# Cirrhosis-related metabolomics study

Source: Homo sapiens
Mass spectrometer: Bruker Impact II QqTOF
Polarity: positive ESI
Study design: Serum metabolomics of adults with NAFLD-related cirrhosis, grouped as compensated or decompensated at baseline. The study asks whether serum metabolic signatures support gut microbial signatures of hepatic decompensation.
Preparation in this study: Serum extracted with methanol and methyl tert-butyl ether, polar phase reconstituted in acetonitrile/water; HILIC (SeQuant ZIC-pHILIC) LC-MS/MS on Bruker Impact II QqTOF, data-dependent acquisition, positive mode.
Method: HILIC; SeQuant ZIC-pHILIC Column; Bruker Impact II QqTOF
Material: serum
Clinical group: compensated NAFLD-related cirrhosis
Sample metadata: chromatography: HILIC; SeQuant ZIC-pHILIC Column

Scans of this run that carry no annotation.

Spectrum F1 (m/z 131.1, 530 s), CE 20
103.1 = 1000 | 88.0 = 364 | 105.0 = 177 | 73.1 = 153 | 104.1 = 120 | 86.1 = 104

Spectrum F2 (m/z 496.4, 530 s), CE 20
496.3 = 1000 | 184.1 = 556 | 104.1 = 550 | 478.3 = 44 | 185.1 = 31 | 86.1 = 31 | 105.1 = 21 | 258.1 = 19 | 313.3 = 17 | 166.1 = 13 | 479.3 = 12 | 125.0 = 11 | 494.3 = 9

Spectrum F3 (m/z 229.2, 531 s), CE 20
229.2 = 1000 | 142.1 = 396 | 70.1 = 359 | 121.1 = 108

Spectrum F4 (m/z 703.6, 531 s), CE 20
184.1 = 1000 | 703.6 = 469 | 701.6 = 82 | 185.1 = 44

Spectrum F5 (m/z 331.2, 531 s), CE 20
166.1 = 1000 | 120.1 = 835 | 167.1 = 107 | 121.1 = 73 | 149.1 = 37 | 168.1 = 31 | 131.1 = 23 | 103.1 = 13

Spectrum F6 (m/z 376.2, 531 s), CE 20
212.1 = 1000 | 376.1 = 563 | 200.1 = 273 | 213.1 = 79 | 166.1 = 53 | 214.1 = 43 | 156.1 = 28 | 120.1 = 27 | 201.1 = 25

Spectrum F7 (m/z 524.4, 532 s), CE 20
524.4 = 1000 | 184.1 = 475 | 104.1 = 431 | 522.4 = 139 | 506.4 = 42 | 105.1 = 31 | 86.1 = 22 | 185.1 = 22 | 166.1 = 17 | 507.4 = 15 | 504.4 = 13

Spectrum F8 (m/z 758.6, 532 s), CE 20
758.6 = 1000 | 184.1 = 939

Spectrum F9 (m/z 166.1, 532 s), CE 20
120.1 = 1000 | 103.1 = 225 | 121.1 = 100 | 107.1 = 33 | 93.1 = 31 | 131.1 = 28 | 79.1 = 23 | 91.1 = 18 | 104.1 = 17 | 166.1 = 17

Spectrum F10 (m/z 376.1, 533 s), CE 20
212.1 = 1000 | 376.1 = 905 | 200.1 = 390 | 213.1 = 103 | 166.1 = 61 | 214.1 = 40 | 201.1 = 38 | 156.1 = 34 | 120.1 = 32

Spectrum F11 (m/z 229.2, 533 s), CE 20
229.2 = 1000 | 142.1 = 605 | 70.1 = 403 | 121.1 = 77

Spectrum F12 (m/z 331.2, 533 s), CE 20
166.1 = 1000 | 120.1 = 807 | 167.1 = 93 | 121.1 = 64 | 149.1 = 36 | 131.1 = 24 | 168.1 = 21 | 103.1 = 12

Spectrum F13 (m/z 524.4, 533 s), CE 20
524.4 = 1000 | 184.1 = 486 | 104.1 = 459 | 522.4 = 157 | 506.4 = 54 | 185.1 = 30 | 105.1 = 28 | 166.1 = 25 | 86.1 = 25 | 341.3 = 17 | 258.1 = 15 | 504.3 = 12

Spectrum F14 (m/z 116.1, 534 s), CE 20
70.1 = 1000 | 103.1 = 83 | 116.1 = 80 | 71.1 = 61 | 91.1 = 57

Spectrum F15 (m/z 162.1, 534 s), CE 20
120.1 = 1000 | 103.1 = 272 | 79.1 = 55 | 93.1 = 51 | 162.1 = 40 | 91.1 = 40 | 107.1 = 32 | 105.0 = 22 | 131.1 = 20 | 121.1 = 16

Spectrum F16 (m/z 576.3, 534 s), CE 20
166.1 = 1000 | 120.1 = 166 | 167.1 = 54

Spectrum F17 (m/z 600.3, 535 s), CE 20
166.1 = 1000 | 120.1 = 102 | 167.1 = 69 | 600.3 = 63

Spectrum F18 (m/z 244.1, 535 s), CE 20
84.0 = 1000

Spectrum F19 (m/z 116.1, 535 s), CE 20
70.1 = 1000 | 116.1 = 102 | 71.1 = 48 | 103.1 = 15 | 91.1 = 14

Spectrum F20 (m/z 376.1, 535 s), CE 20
376.1 = 1000 | 212.1 = 877 | 200.1 = 466 | 213.1 = 75 | 201.1 = 48 | 156.1 = 27 | 85.0 = 27 | 166.1 = 26 | 214.1 = 26 | 120.1 = 22 | 113.0 = 22 | 202.1 = 16

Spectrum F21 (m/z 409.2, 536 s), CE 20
166.1 = 1000 | 120.1 = 484 | 244.1 = 208 | 167.1 = 121 | 227.1 = 87

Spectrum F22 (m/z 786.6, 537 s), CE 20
184.1 = 1000 | 786.6 = 725 | 784.6 = 454

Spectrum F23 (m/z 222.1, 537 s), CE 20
120.1 = 1000 | 166.1 = 298 | 138.1 = 80 | 103.1 = 80

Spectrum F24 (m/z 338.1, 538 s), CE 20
116.1 = 1000 | 120.1 = 724 | 166.1 = 689

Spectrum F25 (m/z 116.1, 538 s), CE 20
70.1 = 1000 | 116.1 = 141 | 71.1 = 49

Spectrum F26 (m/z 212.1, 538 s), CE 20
212.1 = 1000 | 123.0 = 218 | 72.1 = 206 | 90.1 = 177 | 168.1 = 86 | 88.1 = 47 | 86.1 = 15

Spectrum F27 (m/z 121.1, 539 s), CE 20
103.1 = 1000 | 91.1 = 318 | 105.0 = 306 | 77.0 = 242 | 93.1 = 148 | 95.1 = 135 | 121.1 = 111 | 104.1 = 74 | 118.1 = 37 | 102.1 = 37 | 92.1 = 23 | 65.0 = 20 | 106.1 = 19 | 119.1 = 17 | 78.0 = 14 | 94.1 = 12 | 79.1 = 11 | 80.1 = 11

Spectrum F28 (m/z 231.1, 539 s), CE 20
116.1 = 1000 | 70.1 = 278 | 117.1 = 55 | 71.1 = 12

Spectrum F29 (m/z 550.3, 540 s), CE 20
116.1 = 1000 | 548.3 = 79 | 117.1 = 35

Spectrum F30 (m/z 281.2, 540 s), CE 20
116.1 = 1000 | 70.1 = 175 | 117.1 = 51 | 120.1 = 17 | 166.1 = 12

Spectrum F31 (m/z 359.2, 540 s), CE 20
116.1 = 1000 | 70.1 = 68 | 117.1 = 67

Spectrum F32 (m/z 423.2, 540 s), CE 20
212.1 = 1000 | 85.0 = 873 | 116.1 = 651 | 423.2 = 602

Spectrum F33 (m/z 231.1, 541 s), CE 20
116.1 = 1000 | 70.1 = 274 | 117.1 = 54 | 71.1 = 12

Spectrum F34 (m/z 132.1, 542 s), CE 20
103.1 = 1000 | 86.1 = 643 | 105.0 = 134 | 77.0 = 115

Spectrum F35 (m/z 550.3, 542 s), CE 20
116.1 = 1000 | 548.3 = 71 | 117.1 = 48 | 70.1 = 28 | 550.3 = 26

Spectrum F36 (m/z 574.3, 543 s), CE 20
116.1 = 1000 | 166.1 = 130

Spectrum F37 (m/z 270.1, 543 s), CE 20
116.1 = 1000 | 70.1 = 211 | 212.1 = 75 | 117.1 = 63

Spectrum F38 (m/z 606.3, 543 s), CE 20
606.3 = 1000

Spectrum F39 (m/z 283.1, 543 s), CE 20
116.1 = 1000 | 70.1 = 173 | 117.1 = 70 | 168.1 = 25 | 120.1 = 18 | 166.1 = 15

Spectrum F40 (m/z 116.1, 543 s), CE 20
70.1 = 1000 | 116.1 = 125 | 71.1 = 48

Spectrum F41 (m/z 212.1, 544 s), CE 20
212.1 = 1000 | 72.1 = 213 | 123.0 = 212 | 90.1 = 179 | 168.1 = 86 | 88.1 = 57 | 141.0 = 17

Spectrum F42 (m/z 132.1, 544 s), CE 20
86.1 = 1000 | 103.1 = 146 | 87.1 = 82 | 132.1 = 23 | 73.1 = 21 | 104.1 = 20

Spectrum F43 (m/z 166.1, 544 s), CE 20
120.1 = 1000 | 103.1 = 252 | 121.1 = 83 | 93.1 = 36 | 107.1 = 30 | 79.1 = 30 | 91.1 = 24 | 131.1 = 22 | 104.1 = 22 | 166.1 = 12 | 105.0 = 11

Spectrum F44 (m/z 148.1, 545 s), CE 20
74.0 = 1000 | 103.1 = 407 | 79.1 = 251 | 107.1 = 172

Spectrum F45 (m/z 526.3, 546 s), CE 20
524.4 = 1000 | 104.1 = 423 | 184.1 = 415 | 116.1 = 302 | 526.4 = 74 | 506.4 = 44 | 105.1 = 25 | 185.1 = 24 | 86.1 = 21

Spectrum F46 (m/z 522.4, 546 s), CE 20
184.1 = 1000 | 104.1 = 819 | 522.4 = 329 | 116.1 = 214 | 520.3 = 106 | 506.4 = 73 | 185.1 = 30

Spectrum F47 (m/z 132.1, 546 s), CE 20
86.1 = 1000 | 87.1 = 57 | 103.1 = 13 | 69.1 = 13 | 132.1 = 13

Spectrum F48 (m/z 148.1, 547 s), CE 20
74.0 = 1000 | 104.1 = 269 | 133.0 = 118 | 103.1 = 77 | 107.1 = 61 | 102.1 = 46 | 79.1 = 45

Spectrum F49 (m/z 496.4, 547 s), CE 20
496.3 = 1000 | 184.1 = 571 | 104.1 = 504 | 478.3 = 41 | 105.1 = 37 | 185.1 = 29 | 86.1 = 25 | 116.1 = 20 | 313.3 = 18 | 258.1 = 15 | 494.3 = 13 | 479.3 = 13

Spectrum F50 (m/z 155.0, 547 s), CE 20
99.0 = 1000 | 70.1 = 840 | 116.1 = 640

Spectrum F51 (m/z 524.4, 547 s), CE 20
524.4 = 1000 | 184.1 = 528 | 104.1 = 496 | 116.1 = 178 | 522.4 = 161 | 506.4 = 35 | 185.1 = 35 | 86.1 = 28 | 105.1 = 27 | 117.1 = 18 | 341.3 = 16 | 258.1 = 15

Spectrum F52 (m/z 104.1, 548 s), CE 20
77.0 = 1000

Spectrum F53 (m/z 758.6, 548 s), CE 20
184.1 = 1000 | 758.6 = 937 | 116.1 = 70 | 185.1 = 50

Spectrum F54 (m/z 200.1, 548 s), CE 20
200.1 = 1000 | 85.0 = 945 | 127.0 = 625

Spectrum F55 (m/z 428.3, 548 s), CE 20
116.1 = 1000 | 313.3 = 645 | 85.0 = 561 | 393.2 = 527 | 426.4 = 411 | 155.0 = 374

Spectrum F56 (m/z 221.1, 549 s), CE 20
120.1 = 1000 | 175.1 = 789 | 130.1 = 760 | 158.1 = 671 | 132.0 = 558

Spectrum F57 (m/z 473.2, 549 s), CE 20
116.1 = 1000

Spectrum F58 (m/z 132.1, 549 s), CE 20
86.1 = 1000 | 87.1 = 68 | 132.1 = 18

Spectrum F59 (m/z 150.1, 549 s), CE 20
104.1 = 1000 | 74.0 = 975 | 133.0 = 534 | 102.1 = 424 | 87.0 = 130 | 150.1 = 77 | 74.1 = 69 | 103.1 = 65 | 84.0 = 61 | 85.0 = 57 | 75.0 = 49 | 106.1 = 45 | 105.1 = 43

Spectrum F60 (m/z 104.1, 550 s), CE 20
103.1 = 1000

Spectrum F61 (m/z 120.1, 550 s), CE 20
120.1 = 1000 | 103.1 = 862 | 91.1 = 272 | 105.0 = 237 | 77.0 = 199 | 93.1 = 135 | 95.1 = 120 | 118.1 = 97 | 104.1 = 62 | 70.1 = 61

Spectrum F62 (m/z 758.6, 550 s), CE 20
184.1 = 1000 | 758.6 = 978 | 185.1 = 40

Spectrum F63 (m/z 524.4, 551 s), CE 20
524.4 = 1000 | 184.1 = 397 | 104.1 = 386 | 522.4 = 110 | 116.1 = 55 | 506.4 = 33 | 86.1 = 24 | 185.1 = 23 | 105.1 = 15 | 132.1 = 13 | 507.4 = 13 | 341.3 = 11
